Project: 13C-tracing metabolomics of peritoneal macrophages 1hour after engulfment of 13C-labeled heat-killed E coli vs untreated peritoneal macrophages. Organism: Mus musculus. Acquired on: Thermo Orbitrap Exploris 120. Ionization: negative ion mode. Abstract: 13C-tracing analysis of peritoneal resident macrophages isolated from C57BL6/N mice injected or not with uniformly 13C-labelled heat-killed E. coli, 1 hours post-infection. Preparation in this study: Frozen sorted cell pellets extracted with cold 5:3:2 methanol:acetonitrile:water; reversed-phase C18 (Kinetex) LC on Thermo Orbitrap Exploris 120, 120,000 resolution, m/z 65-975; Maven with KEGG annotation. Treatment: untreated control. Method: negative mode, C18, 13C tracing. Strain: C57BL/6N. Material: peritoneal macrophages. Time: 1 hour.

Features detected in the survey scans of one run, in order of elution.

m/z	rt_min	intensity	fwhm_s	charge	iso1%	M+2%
403.198	3.71	1.2e5	3	-	-	-
275.150	3.71	1.0e5	2	-	-	-
792.576	3.72	8.0e5	3	1	58	-
871.691	3.72	7.0e5	2	1	46	-
816.576	3.72	6.2e5	3	1	50	-
375.070	3.72	4.7e5	3	-	-	-
243.124	3.72	3.9e5	4	-	-	-
794.547	3.72	3.8e5	5	1	52	-
596.526	3.72	3.4e5	2	-	-	-
241.108	3.72	3.2e5	5	-	-	-
309.280	3.72	3.2e5	2	-	-	-
399.114	3.72	2.9e5	2	-	-	-
459.327	3.72	2.4e5	3	-	-	-
830.592	3.72	2.2e5	2	1	55	-
776.580	3.72	2.0e5	2	1	56	-
820.563	3.72	2.0e5	6	1	70	-
351.252	3.72	1.9e5	4	-	-	-
845.675	3.72	1.8e5	2	-	-	-
213.113	3.72	1.8e5	6	-	-	-
303.145	3.72	1.7e5	5	-	-	-
227.129	3.72	1.7e5	8	-	-	-
269.212	3.72	1.7e5	12	-	-	-
857.675	3.72	1.4e5	2	-	-	-
255.197	3.72	1.3e5	3	-	-	-
167.071	3.72	1.1e5	1	-	-	-
373.187	3.72	1.1e5	3	-	-	-
343.177	3.72	9.4e4	2	-	-	-
118.016	3.72	8.8e4	2	-	-	-
351.203	3.72	6.0e5	2	-	-	-
687.578	3.72	3.0e5	2	-	-	-
842.592	3.72	3.0e5	3	1	62	-
747.566	3.72	2.8e5	3	1	39	-
160.936	3.72	2.8e5	3	-	-	-
134.047	3.72	2.7e5	4	-	-	-
778.559	3.72	2.4e5	2	1	56	-
804.613	3.72	2.1e5	2	1	49	-
868.607	3.72	2.1e5	2	-	-	-
840.576	3.72	2.0e5	3	1	50	-
341.109	3.72	1.9e5	5	-	-	-
285.134	3.72	1.7e5	5	-	-	-
377.067	3.72	1.6e5	2	-	-	-
959.019	3.72	1.6e5	2	-	-	-
832.607	3.72	1.5e5	3	-	-	-
339.093	3.72	1.4e5	2	-	-	-
245.139	3.72	1.4e5	4	-	-	-
804.576	3.73	4.3e5	2	1	57	-
789.612	3.73	1.8e5	3	-	-	-
155.071	3.73	1.6e5	11	-	-	-
341.197	3.73	1.5e5	17	-	-	-
337.078	3.73	1.4e5	3	-	-	-
431.229	3.73	1.3e5	2	-	-	-
417.213	3.73	9.8e4	2	-	-	-
187.098	3.73	9.0e5	4	1	10	-
173.082	3.73	6.6e5	4	-	-	-
733.550	3.73	1.8e5	2	-	-	-
401.130	3.73	1.7e5	5	-	-	-
802.597	3.73	1.2e5	2	-	-	-
866.592	3.73	1.2e5	2	-	-	-
540.367	3.73	1.1e5	2	-	-	-
138.971	3.73	1.1e5	2	-	-	-
628.362	3.73	9.9e4	1	-	-	-
775.597	3.73	9.3e4	1	-	-	-
201.113	3.73	2.7e5	6	-	-	-
377.086	3.73	2.3e5	2	-	-	-
566.383	3.73	1.2e5	2	-	-	-
373.054	3.74	2.4e5	3	-	-	-
343.995	3.74	1.6e5	2	-	-	-
375.052	3.74	9.8e4	2	-	-	-
213.186	3.74	8.8e4	18	-	-	-
223.020	3.74	4.4e5	2	-	-	-
305.023	3.74	3.0e5	1	-	-	-
172.958	3.74	2.7e5	9	-	-	-
230.028	3.74	2.1e5	1	-	-	-
235.974	3.74	1.6e5	2	-	-	-
285.083	3.74	1.5e5	2	-	-	-
116.972	3.74	1.4e5	39	-	-	-
227.054	3.74	1.1e5	1	-	-	-
217.003	3.74	1.1e5	1	-	-	-
291.008	3.74	1.0e5	1	-	-	-
236.971	3.74	9.0e4	2	-	-	-
387.026	3.74	8.4e4	1	-	-	-
156.991	3.75	7.4e5	2	-	-	-
146.966	3.75	5.3e5	1	-	-	-
203.092	3.75	4.9e5	5	-	-	-
234.976	3.75	2.6e5	2	-	-	-
173.118	3.75	1.7e5	4	-	-	-
215.129	3.75	1.6e5	6	-	-	-
119.947	3.75	1.2e5	2	-	-	-
161.082	3.75	1.1e5	3	-	-	-
601.323	3.75	9.9e4	2	-	-	-
196.902	3.75	8.3e5	1	-	-	-
157.087	3.75	2.9e5	6	-	-	-
272.883	3.75	2.3e5	1	-	-	-
208.935	3.75	1.5e5	2	-	-	-
122.072	3.75	9.2e4	3	-	-	-
200.893	3.76	6.5e5	2	-	-	-
185.118	3.76	3.6e5	2	-	-	-
161.046	3.76	3.4e5	18	-	-	-
243.160	3.76	2.5e5	1	-	-	-
96.976	3.76	2.3e5	3	-	-	-
